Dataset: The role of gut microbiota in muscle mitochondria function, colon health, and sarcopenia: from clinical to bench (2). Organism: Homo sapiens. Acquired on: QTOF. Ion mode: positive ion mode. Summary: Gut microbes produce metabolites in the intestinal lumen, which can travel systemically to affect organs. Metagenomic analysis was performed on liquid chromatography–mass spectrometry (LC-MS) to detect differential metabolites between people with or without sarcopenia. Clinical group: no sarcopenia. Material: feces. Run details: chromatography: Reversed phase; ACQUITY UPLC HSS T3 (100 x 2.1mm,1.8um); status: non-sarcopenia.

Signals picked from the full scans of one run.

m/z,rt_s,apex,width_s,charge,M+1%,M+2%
151.1,142,3.6e2,2,-,-,-
78.0,142,3.5e2,3,-,-,-
227.1,142,2.9e2,4,-,-,-
338.2,142,2.8e2,4,-,-,-
159.0,143,2.3e3,2,-,-,-
250.1,143,1.1e3,4,-,-,-
245.1,143,1.1e3,3,-,-,-
267.1,143,9.5e2,4,-,-,-
146.1,143,7.9e2,4,-,-,-
291.1,143,4.9e2,12,-,-,-
312.1,143,3.9e2,7,-,-,-
251.1,143,3.4e2,15,-,-,-
277.1,143,1.9e3,3,1,20,-
256.2,143,1.9e3,3,-,-,-
315.2,143,8.3e2,3,-,-,-
301.2,143,6.8e2,5,-,-,-
145.2,143,5.9e2,10,-,-,-
89.1,143,5.6e2,3,-,-,-
132.1,143,3.5e2,3,-,-,-
116.1,143,3.3e2,3,-,-,-
225.1,144,1.3e3,3,-,-,-
72.1,144,1.1e3,4,-,-,-
249.1,144,1.1e3,8,-,-,-
313.2,144,9.6e2,5,-,-,-
127.1,144,3.5e2,3,-,-,-
181.1,144,2.4e2,5,-,-,-
130.1,144,2.0e3,9,-,-,-
234.1,144,1.7e3,5,1,18,-
146.1,144,1.4e3,4,-,-,-
253.2,144,8.4e2,4,-,-,-
185.0,144,7.6e2,2,-,-,-
250.1,144,3.5e2,5,-,-,-
357.2,144,2.7e2,2,-,-,-
171.0,145,1.1e3,3,-,-,-
153.0,145,7.9e2,6,-,-,-
177.1,145,6.4e2,3,-,-,-
69.1,145,6.2e2,3,-,-,-
197.1,145,3.5e2,13,-,-,-
57.0,145,3.4e2,15,-,-,-
329.2,145,3.1e2,6,-,-,-
